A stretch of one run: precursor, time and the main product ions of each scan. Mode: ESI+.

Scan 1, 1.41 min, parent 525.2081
m/z 146.0602 I 17
m/z 188.0708 I 100
m/z 189.0741 I 5
m/z 205.0975 I 34

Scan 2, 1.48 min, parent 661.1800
m/z 70.0655 I 9
m/z 116.0020 I 6
m/z 134.0125 I 5
m/z 142.0177 I 5
m/z 160.0283 I 8
m/z 192.0333 I 7
m/z 206.0490 I 14
m/z 224.0595 I 5
m/z 259.0753 I 100
m/z 260.0567 I 9
m/z 277.0857 I 68
m/z 321.0755 I 9
m/z 438.1338 I 12
m/z 482.1239 I 39

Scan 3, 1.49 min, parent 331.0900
m/z 95.0492 I 3
m/z 105.0336 I 100
m/z 106.0370 I 7
m/z 106.0498 I 4
m/z 116.0020 I 4
m/z 134.0125 I 3
m/z 154.0864 I 10
m/z 160.0284 I 4
m/z 177.0548 I 7
m/z 180.0656 I 15
m/z 206.0490 I 6
m/z 259.0753 I 28
m/z 277.0857 I 18
m/z 321.0757 I 3

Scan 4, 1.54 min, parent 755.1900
m/z 116.0020 I 5
m/z 142.0176 I 4
m/z 160.0283 I 6
m/z 192.0331 I 5
m/z 206.0491 I 10
m/z 259.0753 I 100
m/z 260.0587 I 6
m/z 260.0796 I 4
m/z 277.0858 I 68
m/z 321.0760 I 10
m/z 344.1284 I 13
m/z 479.1964 I 5
m/z 491.0803 I 7
m/z 567.1767 I 18

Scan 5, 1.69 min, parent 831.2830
m/z 116.0020 I 3
m/z 142.0176 I 5
m/z 160.0284 I 8
m/z 192.0334 I 6
m/z 206.0491 I 7
m/z 259.0754 I 100
m/z 260.0584 I 4
m/z 260.0795 I 4
m/z 277.0858 I 70
m/z 344.1287 I 17
m/z 395.1288 I 3
m/z 479.1967 I 6
m/z 523.1865 I 5
m/z 567.1771 I 27

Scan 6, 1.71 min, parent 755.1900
m/z 116.0020 I 4
m/z 142.0177 I 4
m/z 160.0284 I 7
m/z 192.0333 I 5
m/z 206.0491 I 9
m/z 259.0754 I 100
m/z 260.0588 I 6
m/z 277.0858 I 67
m/z 321.0757 I 11
m/z 344.1286 I 14
m/z 479.1969 I 5
m/z 491.0804 I 7
m/z 523.1871 I 4
m/z 567.1774 I 18

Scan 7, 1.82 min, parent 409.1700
m/z 100.0758 I 11
m/z 120.0478 I 12
m/z 160.0758 I 14
m/z 163.0060 I 21
m/z 166.0499 I 11
m/z 169.1338 I 9
m/z 184.0605 I 13
m/z 191.0374 I 54
m/z 208.0639 I 6
m/z 233.1283 I 9
m/z 243.0796 I 8
m/z 261.0906 I 7
m/z 279.1007 I 100
m/z 391.1537 I 36

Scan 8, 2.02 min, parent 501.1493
m/z 85.0286 I 5
m/z 113.0235 I 3
m/z 141.0183 I 4
m/z 162.0552 I 40
m/z 164.0708 I 100
m/z 165.0743 I 3
m/z 340.1033 I 32

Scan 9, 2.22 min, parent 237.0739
m/z 81.0702 I 13
m/z 95.0856 I 15
m/z 111.0054 I 19
m/z 130.0652 I 17
m/z 133.0650 I 15
m/z 135.0806 I 19
m/z 149.0579 I 16
m/z 159.1172 I 20
m/z 163.0755 I 19
m/z 177.0549 I 13
m/z 191.1184 I 18
m/z 201.1275 I 14
m/z 219.1385 I 23
m/z 237.0737 I 100

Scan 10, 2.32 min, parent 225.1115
m/z 91.0543 I 17
m/z 105.0700 I 22
m/z 109.0650 I 15
m/z 119.0857 I 46
m/z 133.1014 I 29
m/z 147.0806 I 45
m/z 161.0964 I 100
m/z 165.0912 I 24
m/z 167.0706 I 16
m/z 179.0711 I 22
m/z 179.1066 I 98
m/z 189.0912 I 52
m/z 207.1012 I 51
m/z 225.1092 I 63

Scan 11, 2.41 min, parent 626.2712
m/z 130.0501 I 4
m/z 144.0811 I 4
m/z 238.1339 I 7
m/z 326.2118 I 9
m/z 388.2395 I 5
m/z 406.2494 I 23
m/z 450.2392 I 94
m/z 451.2426 I 10
m/z 626.2718 I 100

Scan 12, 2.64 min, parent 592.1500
m/z 131.0493 I 11
m/z 203.1066 I 3
m/z 217.1227 I 5
m/z 245.1174 I 13
m/z 263.1279 I 100
m/z 264.1313 I 7
m/z 416.1204 I 6
m/z 592.1521 I 3

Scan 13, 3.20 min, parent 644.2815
m/z 168.1021 I 13
m/z 176.0707 I 100
m/z 177.0743 I 3
m/z 180.1020 I 47
m/z 293.1856 I 14
m/z 305.1854 I 5
m/z 352.1031 I 12

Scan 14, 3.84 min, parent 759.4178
m/z 180.1020 I 100
m/z 181.1054 I 5
m/z 305.1854 I 10
m/z 342.1550 I 11

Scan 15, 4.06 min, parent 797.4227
m/z 168.1022 I 10
m/z 180.1021 I 100
m/z 181.1058 I 6
m/z 293.1862 I 11
m/z 305.1856 I 9
m/z 309.1849 I 7
m/z 310.1879 I 7
m/z 311.2001 I 97
m/z 312.2033 I 9
m/z 329.2112 I 25
m/z 505.2435 I 44
m/z 506.2471 I 6

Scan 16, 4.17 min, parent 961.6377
m/z 145.1013 I 9
m/z 149.1328 I 5
m/z 309.2572 I 37
m/z 310.2603 I 3
m/z 319.2420 I 4
m/z 337.2502 I 10
m/z 355.2638 I 23
m/z 373.2745 I 9
m/z 412.2853 I 4
m/z 430.2958 I 15
m/z 448.3063 I 100
m/z 449.3096 I 11
m/z 513.2677 I 3

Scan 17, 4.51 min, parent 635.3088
m/z 164.0476 I 10
m/z 180.1016 I 10
m/z 224.0599 I 17
m/z 242.0697 I 9
m/z 331.1393 I 37
m/z 343.1415 I 24
m/z 349.1438 I 100
m/z 350.1460 I 8
m/z 367.1541 I 39
m/z 385.1422 I 9
m/z 456.2155 I 17
m/z 459.3438 I 28
m/z 510.2271 I 29
m/z 635.3030 I 21

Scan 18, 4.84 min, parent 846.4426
m/z 69.0339 I 4
m/z 107.0857 I 4
m/z 119.0856 I 100
m/z 120.0889 I 3
m/z 129.0547 I 3
m/z 135.0805 I 30
m/z 281.1381 I 5
m/z 415.2119 I 12

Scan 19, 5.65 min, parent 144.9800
m/z 62.9295 I 17
m/z 103.9557 I 11
m/z 121.9663 I 100
m/z 144.9823 I 6

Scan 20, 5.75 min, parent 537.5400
m/z 264.2693 I 4
m/z 281.2950 I 32
m/z 282.2787 I 100
m/z 283.2863 I 5
m/z 299.3054 I 23
m/z 537.5351 I 7

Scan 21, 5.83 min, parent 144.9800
m/z 62.9296 I 18
m/z 103.9557 I 11
m/z 121.9663 I 100
m/z 144.9824 I 6

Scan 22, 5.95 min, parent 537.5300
m/z 281.2950 I 32
m/z 282.2786 I 100
m/z 283.2831 I 8
m/z 299.3050 I 21
m/z 537.5333 I 5

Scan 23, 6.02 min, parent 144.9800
m/z 62.9295 I 18
m/z 103.9557 I 11
m/z 121.9663 I 100
m/z 144.9823 I 6

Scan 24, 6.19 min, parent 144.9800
m/z 62.9296 I 18
m/z 103.9557 I 12
m/z 121.9663 I 100
m/z 144.9823 I 6

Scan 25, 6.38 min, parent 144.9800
m/z 62.9296 I 18
m/z 103.9556 I 11
m/z 121.9663 I 100
m/z 144.9823 I 6

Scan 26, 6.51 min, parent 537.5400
m/z 281.2951 I 34
m/z 282.2791 I 100
m/z 283.2817 I 6
m/z 299.3055 I 25
m/z 537.5359 I 5

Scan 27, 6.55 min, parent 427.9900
m/z 90.9769 I 7
m/z 224.0300 I 100
m/z 292.0170 I 14

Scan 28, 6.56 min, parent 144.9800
m/z 62.9296 I 17
m/z 103.9557 I 10
m/z 121.9663 I 100
m/z 144.9824 I 6

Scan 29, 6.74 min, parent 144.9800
m/z 62.9296 I 17
m/z 103.9557 I 10
m/z 121.9664 I 100
m/z 144.9824 I 6

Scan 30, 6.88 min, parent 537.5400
m/z 281.2951 I 29
m/z 282.2788 I 100
m/z 283.2824 I 8
m/z 299.3058 I 26
m/z 537.5362 I 6

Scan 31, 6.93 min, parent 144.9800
m/z 62.9296 I 17
m/z 103.9557 I 11
m/z 121.9663 I 100
m/z 144.9824 I 6

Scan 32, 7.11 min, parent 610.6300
m/z 64.9779 I 3
m/z 74.0968 I 39
m/z 87.0442 I 4
m/z 281.2953 I 38
m/z 282.2791 I 100
m/z 283.2820 I 4
m/z 299.3059 I 29
m/z 300.3091 I 3
m/z 309.3258 I 35
m/z 310.3100 I 96
m/z 311.3125 I 9
m/z 327.3376 I 26
m/z 565.5656 I 32

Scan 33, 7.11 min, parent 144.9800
m/z 62.9296 I 17
m/z 103.9557 I 11
m/z 121.9663 I 100
m/z 144.9824 I 6

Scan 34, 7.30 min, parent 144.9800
m/z 62.9296 I 17
m/z 103.9557 I 11
m/z 121.9663 I 100
m/z 144.9823 I 6

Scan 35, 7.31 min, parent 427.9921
m/z 90.9768 I 9
m/z 224.0298 I 100
m/z 292.0176 I 10

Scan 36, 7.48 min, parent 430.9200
m/z 90.9768 I 100
m/z 158.9644 I 65
m/z 226.9521 I 66

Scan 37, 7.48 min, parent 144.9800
m/z 62.9295 I 17
m/z 103.9557 I 10
m/z 121.9663 I 100
m/z 144.9823 I 6

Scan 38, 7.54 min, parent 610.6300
m/z 91.0575 I 11
m/z 224.0303 I 5
m/z 281.2949 I 37
m/z 282.2787 I 100
m/z 283.2829 I 9
m/z 285.0096 I 9
m/z 299.0619 I 5
m/z 299.3056 I 29
m/z 309.3259 I 41
m/z 310.3092 I 93
m/z 311.3134 I 9
m/z 327.3378 I 18
m/z 355.0713 I 18
m/z 565.5682 I 52

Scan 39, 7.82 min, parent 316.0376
m/z 84.9599 I 10
m/z 101.9639 I 8
m/z 105.0336 I 63
m/z 150.9843 I 9
m/z 208.0058 I 66
m/z 209.9852 I 35
m/z 221.9854 I 18
m/z 226.0169 I 7
m/z 227.9958 I 19
m/z 231.0218 I 100
m/z 232.0245 I 7
m/z 239.9958 I 7
m/z 252.8945 I 9
m/z 270.9060 I 9

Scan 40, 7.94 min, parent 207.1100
m/z 84.9599 I 100
m/z 102.9704 I 24
m/z 115.9642 I 9
m/z 120.9810 I 9
m/z 122.9690 I 9
m/z 125.9864 I 15
m/z 131.0493 I 14
m/z 131.9743 I 8
m/z 133.9746 I 3
m/z 143.9970 I 41
m/z 147.0805 I 4
m/z 161.0962 I 3
m/z 162.0075 I 5
m/z 207.1115 I 17

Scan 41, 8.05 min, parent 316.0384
m/z 101.9639 I 8
m/z 105.0336 I 77
m/z 134.0602 I 9
m/z 150.9842 I 8
m/z 208.0057 I 79
m/z 209.9852 I 34
m/z 221.9853 I 21
m/z 226.0172 I 7
m/z 227.9957 I 22
m/z 231.0219 I 100
m/z 232.0252 I 7
m/z 238.9874 I 7
m/z 239.9955 I 7
m/z 249.0091 I 9

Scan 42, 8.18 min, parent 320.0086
m/z 84.9596 I 4
m/z 91.0545 I 4
m/z 105.0337 I 100
m/z 179.0033 I 4
m/z 189.9948 I 6
m/z 205.9913 I 5
m/z 206.9994 I 17
m/z 208.0054 I 14
m/z 233.9848 I 18
m/z 234.9931 I 16
m/z 251.9949 I 32
m/z 256.8409 I 5
m/z 274.8525 I 12
m/z 279.9906 I 12

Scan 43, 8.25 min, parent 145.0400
m/z 55.0548 I 5
m/z 56.9654 I 4
m/z 62.9295 I 7
m/z 84.9599 I 100
m/z 97.0077 I 5
m/z 100.1121 I 4
m/z 102.9704 I 26
m/z 103.9557 I 6
m/z 118.0652 I 4
m/z 120.9810 I 13
m/z 121.9663 I 52
m/z 122.0194 I 76
m/z 126.9722 I 5

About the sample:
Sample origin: Homo sapiens
MS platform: Q Exactive
Preparation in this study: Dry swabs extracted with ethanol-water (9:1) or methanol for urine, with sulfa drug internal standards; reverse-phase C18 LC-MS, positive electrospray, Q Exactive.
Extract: methanol
Method: C18 positive ESI, Q Exactive
Material: urine
Clinical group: healthy
Dataset: Amerindians UrbanizationGradient
